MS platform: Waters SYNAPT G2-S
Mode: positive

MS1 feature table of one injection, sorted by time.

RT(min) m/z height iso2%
23.25 221.0843 5.2e2 -
23.25 329.1917 4.7e2 -
23.25 441.2950 4.4e2 -
23.33 837.6061 8.5e2 -
23.33 786.5848 7.0e2 -
23.33 225.1977 6.3e2 -
23.33 473.3246 6.2e2 -
23.33 685.4482 6.0e2 -
23.33 129.1025 5.3e2 -
23.33 723.4587 5.3e2 -
23.33 750.5214 4.8e2 -
23.33 631.1030 4.1e2 -
23.33 126.0218 4.0e2 -
23.33 360.9578 3.8e2 -
23.33 811.5855 3.6e2 -
23.39 608.3813 7.6e2 -
23.39 600.4709 7.0e2 -
23.39 367.1576 5.7e2 -
23.39 498.2374 5.4e2 -
23.39 804.6020 5.3e2 -
23.39 472.5736 4.9e2 -
23.39 244.7865 4.8e2 -
23.39 707.4582 4.2e2 -
23.39 703.5074 4.0e2 -
23.39 393.3033 4.0e2 -
23.39 162.0908 3.8e2 -
23.39 402.4077 3.8e2 -
23.47 499.1568 1.1e3 -
23.47 813.6306 9.0e2 -
23.47 693.4514 7.5e2 -
23.47 564.3564 6.7e2 -
23.47 207.1855 6.1e2 -
23.47 322.1343 6.0e2 -
23.47 571.2704 5.8e2 -
23.47 354.2847 4.8e2 -
23.47 630.3160 4.6e2 -
23.47 658.5056 4.6e2 -
23.47 274.1698 4.5e2 -
23.53 706.5030 4.9e2 -
23.53 278.1067 3.7e2 -
23.61 788.6176 9.1e2 -
23.61 313.3219 6.6e2 -
23.61 266.1937 6.3e2 -
23.61 840.6428 5.6e2 -
23.61 824.7602 5.5e2 -
23.61 833.6846 5.5e2 -
23.61 441.3198 4.5e2 -
23.61 234.1847 4.4e2 -
23.61 101.9500 4.3e2 -
23.67 283.0468 6.9e2 -
23.67 828.6523 6.6e2 -
23.67 720.5178 5.2e2 -
23.67 638.6091 5.0e2 -
23.73 541.2657 1.0e3 -
23.73 717.5177 7.9e2 -
23.73 212.1649 4.3e2 -
23.73 696.4424 4.3e2 -
23.73 570.4563 3.9e2 -
23.73 847.7079 3.9e2 -
23.81 465.3432 1.1e3 -
23.81 311.2910 6.1e2 -
23.81 705.5129 5.4e2 -
23.81 848.7622 4.9e2 -
23.81 416.0354 4.8e2 -
23.81 269.2662 3.7e2 -
23.87 839.6429 1.1e3 -
23.87 814.6137 6.0e2 -
23.87 812.6027 5.4e2 -
23.87 407.3356 4.8e2 -
23.87 621.3578 4.6e2 -
23.87 299.1609 4.4e2 -
23.95 731.1425 8.1e2 -
23.95 787.5872 7.9e2 -
23.95 703.4151 7.1e2 -
23.95 429.2321 6.4e2 -
23.95 567.3311 5.6e2 -
23.95 547.3234 4.4e2 -
23.95 372.6569 4.0e2 -
23.95 678.4682 3.9e2 -
23.95 603.5370 3.7e2 -
23.95 439.1710 3.4e2 -
24.01 846.6842 9.3e2 -
24.01 611.3499 6.9e2 -
24.01 717.5047 6.0e2 -
24.01 315.1787 5.5e2 -
24.01 537.4858 5.4e2 -
24.01 573.4059 4.7e2 -
24.01 383.2515 4.7e2 -
24.01 225.1589 3.8e2 -
24.09 832.6818 1.1e3 -
24.09 801.6388 8.7e2 -
24.09 746.5551 6.8e2 -
24.09 748.5507 6.5e2 -
24.09 665.4144 6.2e2 -
24.09 655.3788 5.8e2 -
24.09 777.5703 5.4e2 -
24.09 824.7676 4.7e2 -
24.09 760.5620 4.4e2 -
24.15 773.5937 8.3e2 -
24.15 732.5294 5.9e2 -
